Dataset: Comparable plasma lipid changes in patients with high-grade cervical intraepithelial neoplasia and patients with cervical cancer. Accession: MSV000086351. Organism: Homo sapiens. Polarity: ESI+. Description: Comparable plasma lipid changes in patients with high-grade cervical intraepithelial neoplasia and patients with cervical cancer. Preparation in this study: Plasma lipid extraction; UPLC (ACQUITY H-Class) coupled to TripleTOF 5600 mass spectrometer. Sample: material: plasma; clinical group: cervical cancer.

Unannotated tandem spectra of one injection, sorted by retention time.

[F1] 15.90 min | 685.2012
Product m/z: 668.5280, 685.1940, 685.2014, 685.2087
Abund: 8, 100, 80, 69

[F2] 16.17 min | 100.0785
Product m/z: 55.0551, 55.0645, 58.0317, 58.0683, 70.0653, 83.0836, 83.0875, 100.0760, 100.0816
Abund: 16, 16, 16, 25, 16, 67, 33, 100, 41

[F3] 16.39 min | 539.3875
Product m/z: 506.1107, 539.3826
Abund: 43, 100

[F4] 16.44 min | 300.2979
Product m/z: 133.0845, 177.1137, 242.0471, 283.1618, 283.1666, 283.1714, 283.1761, 283.1832, 283.2570, 300.2938
Abund: 11, 22, 17, 28, 45, 83, 78, 100, 11, 17

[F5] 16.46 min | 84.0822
Product m/z: 84.0381, 84.0575, 84.0783, 84.0809, 84.0835, 84.0873
Abund: 5, 10, 57, 100, 71, 33

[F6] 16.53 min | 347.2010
Product m/z: 59.0611, 222.0801, 264.1004, 347.1995
Abund: 6, 12, 12, 100

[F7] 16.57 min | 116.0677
Product m/z: 72.0834, 74.0982
Abund: 5, 100

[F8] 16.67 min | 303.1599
Product m/z: 181.0233, 268.1219, 271.1519
Abund: 100, 100, 100

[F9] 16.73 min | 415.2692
Product m/z: 88.1108, 357.1534, 415.2631, 415.2689, 415.2747
Abund: 9, 14, 55, 77, 100

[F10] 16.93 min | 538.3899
Product m/z: 283.0476, 521.1306, 538.3915
Abund: 8, 12, 100

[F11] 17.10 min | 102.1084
Product m/z: 58.0674, 60.0478, 60.0828, 74.0967, 74.0992, 74.1040
Abund: 17, 100, 62, 29, 40, 17

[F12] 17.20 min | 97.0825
Product m/z: 55.0583, 56.0492, 56.0535, 56.0619, 78.9923, 80.0481, 82.0502, 82.0630, 97.0811, 97.0853
Abund: 6, 6, 6, 6, 6, 6, 6, 6, 100, 53

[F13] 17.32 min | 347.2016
Product m/z: 58.0662, 347.2026
Abund: 5, 100

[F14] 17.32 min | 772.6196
Product m/z: 772.4856, 772.5406, 772.5916, 772.5995, 772.6073, 772.6152, 772.6348, 772.6623, 772.6859, 772.9176, 773.0394, 773.0944
Abund: 17, 22, 28, 39, 61, 100, 33, 17, 17, 11, 5, 5

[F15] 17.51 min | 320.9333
Product m/z: 55.0626, 262.9062, 320.9373
Abund: 32, 65, 100

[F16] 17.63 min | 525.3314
Product m/z: 467.2782, 467.2873, 467.2934, 467.3179, 525.3267
Abund: 42, 100, 90, 21, 32

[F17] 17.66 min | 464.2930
Product m/z: 431.0789, 431.0877, 447.1042, 447.1131, 447.1191, 447.1370, 464.2860, 464.2921
Abund: 38, 44, 94, 100, 94, 50, 68, 74

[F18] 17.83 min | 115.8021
Product m/z: 72.0833, 74.0993
Abund: 5, 100

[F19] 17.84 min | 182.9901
Product m/z: 122.9688, 124.9682, 124.9729, 141.9646, 141.9966, 165.9917, 166.0008, 182.9871, 182.9909
Abund: 12, 68, 64, 16, 100, 52, 24, 48, 80

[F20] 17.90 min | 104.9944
Product m/z: 51.0316, 61.0042, 62.9821, 63.0494, 77.0049, 77.0371, 81.0336, 88.0154, 104.9919, 104.9962
Abund: 3, 3, 11, 3, 3, 3, 3, 7, 100, 57

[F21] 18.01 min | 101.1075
Product m/z: 55.0438, 57.0353, 57.0503, 58.0460, 58.9060, 59.0623, 59.0666, 59.0764, 60.0458, 62.0004, 83.0505, 83.0852, 101.1080, 101.1108
Abund: 4, 4, 4, 4, 4, 19, 31, 8, 4, 4, 4, 8, 64, 100

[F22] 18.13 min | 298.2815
Product m/z: 211.1536, 248.2413, 253.9345, 266.2496, 281.0666, 281.1424, 281.2087, 282.0599, 298.2775, 298.2848
Abund: 11, 17, 11, 17, 5, 5, 11, 5, 100, 67

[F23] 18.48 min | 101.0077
Product m/z: 55.0605, 59.0622, 59.0698, 82.9950, 83.0027, 101.0042, 101.0112
Abund: 10, 100, 51, 20, 20, 10, 20

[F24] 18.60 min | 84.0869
Product m/z: 84.0423, 84.0461, 84.0487, 84.0824, 84.0850, 84.1122
Abund: 2, 5, 5, 84, 100, 2

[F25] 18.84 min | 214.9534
Product m/z: 127.1077, 173.0903, 173.1257, 173.1312, 214.9542
Abund: 26, 37, 100, 52, 89

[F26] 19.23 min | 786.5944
Product m/z: 724.8591, 742.7054, 742.7709, 742.9095, 743.0174, 756.3210, 786.5837, 786.5956, 786.6035
Abund: 11, 11, 11, 11, 11, 11, 68, 100, 49

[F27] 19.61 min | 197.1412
Product m/z: 113.0342, 152.9233, 152.9268, 155.0781, 155.0816
Abund: 77, 87, 65, 100, 77
